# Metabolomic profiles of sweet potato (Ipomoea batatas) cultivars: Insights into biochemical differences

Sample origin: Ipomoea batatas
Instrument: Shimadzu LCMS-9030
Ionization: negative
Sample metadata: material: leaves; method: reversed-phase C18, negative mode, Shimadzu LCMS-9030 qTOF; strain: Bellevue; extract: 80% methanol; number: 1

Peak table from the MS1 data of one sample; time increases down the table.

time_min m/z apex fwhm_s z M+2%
6.54 723.567 1.8e3 5 1 -
6.54 773.373 1.5e3 1 1 -
6.54 723.510 1.2e3 3 - -
6.55 630.304 9.1e2 8 - -
6.55 679.203 8.7e2 5 - -
6.55 724.544 1.4e3 5 - -
6.55 797.317 1.3e3 4 - -
6.55 724.528 2.0e3 4 - -
6.55 811.334 1.4e3 5 - -
6.55 781.338 1.0e3 5 - -
6.55 365.253 9.2e2 4 - -
6.56 475.267 2.4e3 5 1 -
6.56 677.205 1.2e3 6 - -
6.56 723.536 3.1e3 2 - -
6.56 678.206 1.1e3 5 - -
6.56 542.251 1.0e3 5 - -
6.56 775.354 3.6e3 5 1 -
6.56 725.152 8.8e2 3 - -
6.57 364.250 3.2e3 5 - -
6.57 559.920 2.4e3 1 - -
6.57 779.305 1.2e3 5 - -
6.57 627.213 9.5e2 4 - -
6.58 535.314 2.0e3 3 1 -
6.58 634.247 1.1e3 7 - -
6.58 297.244 1.8e3 5 - -
6.58 773.376 1.3e3 3 - -
6.58 723.547 2.7e3 2 - -
6.59 559.971 1.3e3 1 - -
6.59 560.085 3.0e3 7 - -
6.60 643.259 1.1e3 1 - -
6.60 723.510 1.1e3 4 - -
6.60 808.319 9.2e2 3 - -
6.60 520.259 1.0e3 8 - -
6.61 549.773 9.1e2 2 - -
6.61 560.502 3.3e3 5 - -
6.61 560.279 2.9e3 3 3 -
6.61 561.846 2.3e3 5 - -
6.61 278.221 2.1e3 7 - -
6.61 561.551 1.4e3 7 - -
6.61 253.093 1.4e3 6 - -
6.61 560.399 1.1e3 6 - -
6.61 561.781 9.1e2 4 3 -
6.61 559.876 3.6e3 3 - -
6.61 559.693 3.5e3 5 2 -
6.61 560.225 2.9e3 5 1 -
6.61 560.642 2.6e3 5 - -
6.61 515.314 2.3e3 6 - -
6.61 562.008 1.9e3 7 1 -
6.61 550.409 1.6e3 3 - -
6.61 683.222 8.9e2 7 - -
6.62 560.058 2.9e3 6 - -
6.62 560.529 2.5e3 14 - -
6.62 562.038 1.7e3 5 2 -
6.62 625.299 1.3e3 6 - -
6.62 556.735 1.3e3 2 - -
6.62 540.236 1.3e3 8 - -
6.62 596.232 1.2e3 7 1 -
6.62 559.621 3.7e3 5 - -
6.62 560.166 3.6e3 6 - -
6.62 560.951 3.4e3 6 2 -
6.62 559.929 3.3e3 6 - -
6.62 551.405 1.7e3 5 - -
6.62 603.340 2.5e3 7 - -
6.62 561.924 1.8e3 4 2 -
6.62 562.951 9.8e2 6 2 -
6.62 563.928 9.5e2 3 - -
6.63 560.755 2.7e3 7 - -
6.63 560.557 2.7e3 6 3 -
6.63 277.157 2.5e3 5 - -
6.63 561.813 1.2e3 7 - -
6.63 550.448 1.1e3 3 - -
6.63 608.227 9.7e2 10 - -
6.63 550.394 8.6e2 3 - -
6.63 559.781 3.2e3 6 3 -
6.63 559.952 3.2e3 6 - -
6.63 560.247 3.0e3 5 3 -
6.63 551.437 1.2e3 5 - -
6.63 563.044 8.6e2 7 - -
6.63 131.944 8.3e2 8 - -
6.63 627.301 2.6e3 6 - -
6.63 249.150 1.4e3 5 - -
6.63 556.775 1.2e3 1 - -
6.63 132.923 1.1e3 8 - -
6.64 612.288 3.6e3 7 - -
6.64 560.005 2.9e3 6 - -
6.64 560.871 2.9e3 7 1 -
6.64 561.173 2.1e3 6 - -
6.64 550.462 9.0e2 2 - -
6.64 547.312 8.6e2 2 - -
6.64 643.266 1.4e3 3 - -
6.64 561.627 9.2e2 3 - -
6.65 502.295 3.6e3 6 - -
6.65 549.453 1.3e3 3 - -
6.65 560.781 2.2e3 7 - -
6.65 596.346 1.4e3 7 - -
6.65 550.429 1.0e3 3 - -
6.66 559.232 1.3e3 2 - -
6.66 797.321 9.6e2 3 - -
6.66 560.423 2.1e3 7 - -
6.66 503.298 1.5e3 6 - -
6.66 579.292 9.4e2 2 - -
6.67 724.508 1.2e3 2 - -
6.67 796.316 3.2e3 4 - -
6.67 724.627 1.3e3 2 - -
6.67 859.359 9.2e2 3 - -
6.67 781.341 8.4e2 3 - -
6.67 559.971 1.5e3 2 - -
6.67 560.022 1.1e3 3 - -
6.68 724.565 1.8e3 2 - -
6.68 773.374 1.6e3 4 - -
6.68 724.673 1.3e3 2 - -
6.68 807.326 1.1e3 5 1 -
6.68 697.367 8.9e2 4 - -
6.68 759.359 8.8e2 4 - -
6.69 797.316 1.3e3 4 - -
6.69 811.468 9.8e2 3 - -
6.69 577.414 2.8e3 1 - -
6.69 648.263 1.2e3 9 - -
6.69 539.255 9.9e2 9 - -
6.69 560.126 9.6e2 1 - -
6.69 566.334 1.5e3 7 - -
6.69 661.239 1.3e3 7 - -
6.69 564.323 1.0e3 4 - -
6.70 578.378 1.7e3 1 - -
6.70 577.768 1.0e3 1 - -
6.70 535.313 2.3e3 4 - -
6.70 560.262 1.1e3 1 - -
6.70 559.801 8.5e2 1 - -
6.71 559.457 2.8e3 3 - -
6.71 577.991 1.5e3 1 - -
6.71 298.157 8.9e2 8 - -
6.72 559.428 1.0e3 5 - -
6.72 527.255 9.8e2 7 - -
6.73 476.279 3.5e3 5 1 -
6.73 579.848 2.5e3 2 - -
6.73 597.290 1.4e3 6 - -
6.73 594.417 1.3e3 1 - -
6.73 689.354 1.0e3 4 - -
6.73 580.168 1.5e3 11 - -
6.74 594.394 1.7e3 1 - -
6.74 579.622 1.5e3 7 - -
6.74 579.655 9.3e2 5 - -
6.74 629.228 2.6e3 6 1 -
6.74 581.003 1.2e3 8 - -
6.74 701.389 1.0e3 6 - -
6.74 581.975 8.7e2 4 - -
6.74 200.859 9.2e2 18 - -
6.75 579.909 2.8e3 4 - -
6.75 559.446 2.1e3 3 - -
6.75 576.205 1.3e3 3 - -
6.75 593.201 9.5e2 3 3 -
6.75 576.735 8.8e2 2 - -
6.76 579.879 2.6e3 3 - -
6.76 579.802 2.3e3 3 - -
6.76 576.146 1.2e3 2 - -
6.76 576.886 9.2e2 2 - -
6.76 579.576 1.9e3 4 - -
6.76 580.476 1.9e3 15 1 -
6.76 582.281 1.2e3 6 - -
6.76 593.393 1.3e3 4 - -
6.76 576.768 1.2e3 3 - -
6.77 581.446 8.8e2 15 - -
6.77 579.359 2.4e3 10 - -
6.77 580.548 1.5e3 14 - -
6.77 574.286 8.7e2 2 3 -
6.77 573.027 8.7e2 2 - -
6.77 578.590 3.6e3 12 2 -
6.77 579.874 2.7e3 4 - -
6.77 576.793 1.2e3 1 - -
6.77 580.583 1.1e3 13 - -
6.77 574.365 1.1e3 3 2 -
6.78 580.004 2.7e3 10 2 -
6.78 581.093 9.8e2 13 - -
6.78 694.202 2.1e3 6 - -
6.78 580.977 1.8e3 4 - -
6.78 579.772 1.5e3 9 1 27
6.78 681.194 1.1e3 17 - -
6.78 580.845 9.7e2 5 3 -
6.79 579.973 2.6e3 14 - -
6.79 576.518 8.8e2 2 3 -
6.79 578.564 3.4e3 13 3 -
6.79 580.031 2.2e3 12 - -
6.79 596.283 1.6e3 10 - -
6.79 580.954 1.3e3 4 - -
6.79 680.199 1.1e3 15 - -
6.79 578.534 3.4e3 14 - -
6.79 578.762 3.2e3 14 - -
6.79 579.509 2.3e3 15 - -
6.79 576.214 1.5e3 3 - -
6.79 575.660 1.0e3 1 - -
6.80 579.475 2.5e3 17 - -
6.80 134.894 2.5e3 20 - -
6.80 580.062 1.7e3 15 3 -
6.80 580.895 1.2e3 11 - -
6.80 581.123 9.3e2 10 - -
6.80 578.620 3.2e3 14 - -
6.80 574.765 1.7e3 3 - -
6.80 581.553 1.1e3 14 - -
6.80 695.202 1.0e3 7 - -
6.80 574.947 1.0e3 2 - -
6.80 580.927 1.6e3 11 - -
6.80 580.632 9.0e2 4 - -
6.80 574.414 8.4e2 2 - -
6.81 679.197 3.0e3 16 - -
6.81 578.647 2.4e3 13 - -
6.81 579.740 1.6e3 5 - -
6.81 579.706 1.4e3 8 - -
6.81 580.200 1.3e3 4 - -
6.81 581.513 9.8e2 12 - -
6.81 581.421 9.5e2 8 - -
6.81 581.031 1.3e3 10 - -
6.81 580.811 8.6e2 10 - -
6.82 578.673 2.1e3 9 - -
6.82 575.098 9.9e2 1 - -
6.82 579.835 2.9e3 8 - -
6.82 579.913 2.5e3 6 - -
6.82 574.779 1.0e3 4 - -
6.82 574.637 1.2e3 4 - -
6.82 136.892 9.5e2 17 - -
6.83 575.250 1.1e3 1 - -
6.83 594.443 1.1e3 5 - -
6.83 561.481 1.3e3 5 - -
6.83 561.446 1.6e3 4 - -
6.83 581.390 1.1e3 8 - -
6.83 408.276 1.0e3 6 - -
6.84 553.299 1.8e3 4 - -
6.84 561.465 1.8e3 2 - -
6.84 348.255 9.7e2 6 - -
6.84 732.207 8.6e2 21 - -
6.84 580.134 1.7e3 8 - -
6.84 565.270 1.4e3 5 - -
6.85 661.262 2.7e3 11 1 -
6.85 637.227 9.8e2 18 - -
6.85 713.245 2.8e3 21 - -
6.85 718.194 1.6e3 15 1 -
6.86 771.315 1.3e3 5 - -
6.86 299.260 1.1e3 7 - -
6.86 594.399 1.2e3 3 - -
6.86 477.281 2.2e3 7 1 -
6.87 309.175 3.1e3 10 - -
6.87 689.354 1.8e3 6 1 45
6.87 785.329 2.0e3 6 1 -
6.87 593.427 1.8e3 2 - -
6.87 576.332 1.2e3 2 - -
6.87 597.293 9.6e2 9 - -
6.88 653.376 2.3e3 6 1 -
6.88 662.266 8.4e2 2 - -
6.88 579.871 2.2e3 3 - -
6.89 576.205 1.6e3 3 - -
6.89 576.904 1.2e3 2 - -
6.89 577.865 3.6e3 4 - -
6.89 593.410 2.5e3 1 - -
6.89 629.228 1.5e3 5 1 -
6.90 576.197 2.2e3 6 - -
6.90 717.189 2.2e3 19 - -
6.90 580.096 1.9e3 4 - -
6.90 635.229 1.8e3 20 - -
6.90 574.698 9.2e2 1 - -
6.90 580.223 8.6e2 2 - -
6.91 579.390 3.1e3 5 - -
6.91 576.009 9.1e2 2 - -
6.92 647.262 3.6e3 21 - -
6.93 575.191 2.7e3 7 - -
6.93 749.397 8.4e2 4 - -
6.93 577.518 3.6e3 3 - -
6.93 577.865 2.6e3 4 - -
6.93 714.249 1.1e3 21 - -
6.93 575.086 8.8e2 2 - -
6.94 515.324 2.7e3 6 1 -
6.94 731.204 2.1e3 20 - -
6.94 580.975 1.5e3 4 - -
6.94 613.301 1.1e3 6 - -
6.94 615.250 1.0e3 7 - -
6.94 554.303 9.6e2 5 - -
6.94 579.394 2.9e3 5 - -
6.94 503.243 1.3e3 9 - -
6.94 279.233 9.4e2 5 - -
6.94 605.230 1.1e3 7 - -
6.95 593.397 1.4e3 1 - -
6.95 569.275 1.0e3 6 - -
6.95 577.533 1.0e3 2 - -
6.95 562.464 9.9e2 2 - -
6.95 542.252 2.2e3 10 1 -
6.95 577.849 1.4e3 2 - -
6.95 573.292 1.0e3 7 - -
6.96 621.242 9.0e2 6 - -
6.96 648.266 1.1e3 11 - -
6.96 579.839 1.9e3 1 - -
6.97 577.042 3.0e3 4 - -
6.97 580.963 1.2e3 1 - -
6.97 577.523 2.5e3 3 - -
6.97 474.381 2.0e3 2 - -
6.97 697.229 1.5e3 20 - -
6.97 578.006 1.4e3 3 - -
6.97 594.394 1.4e3 6 - -
6.98 577.552 2.2e3 4 - -
6.98 561.494 8.7e2 2 - -
6.98 577.070 3.3e3 1 - -
6.98 279.164 1.9e3 10 - -
6.98 576.190 1.1e3 4 - -
6.98 578.875 2.4e3 2 - -
6.99 578.552 1.2e3 2 - -
6.99 474.397 2.3e3 2 - -
6.99 577.971 1.5e3 2 - -
6.99 593.496 9.0e2 1 - -
7.00 578.854 2.1e3 1 - -
7.00 693.200 1.9e3 6 1 -
7.00 577.676 1.5e3 1 - -
7.00 662.265 1.3e3 9 - -
7.00 594.137 1.1e3 2 - -
7.01 594.402 2.0e3 3 - -
7.01 579.912 1.6e3 3 - -
7.01 596.284 1.4e3 6 - -
7.01 431.332 1.4e3 2 - -
7.02 577.514 2.6e3 3 - -
7.02 578.095 2.5e3 5 - -
7.02 727.404 1.2e3 6 - -
7.02 661.263 3.7e3 10 - -
7.02 504.311 3.3e3 10 - -
7.02 811.345 1.3e3 5 - -
7.02 715.370 1.1e3 6 - -
7.03 577.845 2.8e3 2 - -
7.03 531.147 2.2e3 10 1 -
7.03 578.018 1.3e3 2 - -
7.03 797.329 1.0e3 4 - -
7.03 726.402 3.0e3 6 - -
7.03 578.414 2.7e3 2 - -
7.03 593.444 1.6e3 8 - -
7.03 863.388 1.4e3 14 - -
7.03 577.501 8.5e2 2 - -
7.04 578.184 2.1e3 5 - -
7.04 863.452 1.2e3 5 - -
7.04 577.625 1.1e3 2 - -
7.04 443.330 1.0e3 7 - -
7.04 593.191 1.0e3 4 - -
7.04 578.121 1.8e3 1 - -
7.05 578.154 2.1e3 2 - -
7.05 577.534 1.8e3 2 - -
7.05 543.147 1.7e3 6 - -
7.05 384.276 1.3e3 6 - -
7.05 577.996 9.2e2 2 - -
7.05 445.228 2.9e3 11 - -
7.05 555.272 1.4e3 6 - -
7.05 295.228 1.0e3 6 - -
7.05 621.258 1.0e3 3 - -
7.05 512.212 8.3e2 9 - -
7.06 679.394 1.2e3 6 - -
7.06 950.556 1.1e3 7 - -
7.06 500.213 1.2e3 14 - -
7.06 567.197 9.8e2 11 - -
7.07 511.209 2.7e3 11 - -
7.07 578.393 1.3e3 3 - -
7.07 650.278 1.3e3 5 - -
7.07 499.269 2.2e3 7 1 -
7.07 578.379 9.3e2 2 - -
7.08 519.274 1.8e3 10 - -
7.08 996.550 1.6e3 5 - -
7.08 566.338 1.5e3 8 - -
7.09 531.318 3.6e3 5 1 -
7.09 985.518 1.7e3 5 1 -
7.09 637.264 1.1e3 8 - -
7.10 766.527 1.5e3 7 - -
7.10 632.320 1.4e3 7 - -
7.10 995.546 2.6e3 5 - -
7.10 443.343 2.4e3 1 - -
7.10 831.505 1.4e3 17 - -
7.10 616.303 8.6e2 6 - -
7.11 577.149 1.6e3 1 - -
7.11 554.304 1.5e3 7 - -
7.11 987.516 1.2e3 3 - -
7.11 768.525 8.3e2 7 - -
7.12 636.263 1.7e3 8 - -
7.12 701.356 1.2e3 7 - -
7.12 354.205 9.8e2 4 - -
7.12 764.529 2.0e3 7 - -
7.12 527.300 1.4e3 5 - -
7.12 762.531 1.6e3 8 - -
7.13 443.349 1.3e3 1 - -
7.13 420.225 9.1e2 12 - -
7.13 522.275 1.2e3 8 - -
7.14 419.221 3.2e3 8 - -
7.14 621.238 2.1e3 6 1 -
7.14 907.458 1.2e3 5 1 -
7.15 443.341 1.1e3 1 - -
7.15 443.361 9.4e2 2 - -
7.15 993.403 1.2e3 5 1 -
7.16 375.186 1.6e3 6 - -
7.17 515.200 1.1e3 4 2 -
7.17 443.348 2.0e3 1 - -
7.17 587.345 1.1e3 5 - -
7.18 579.152 2.8e3 2 - -
7.18 275.169 1.6e3 8 - -
7.19 595.452 2.1e3 1 - -
7.20 595.210 1.0e3 2 - -
7.20 579.853 1.1e3 1 - -
7.20 580.561 1.1e3 3 1 -
7.21 596.462 2.1e3 1 - -
7.21 271.228 1.6e3 6 - -
7.21 580.518 9.7e2 3 - -
7.21 595.967 9.1e2 2 - -
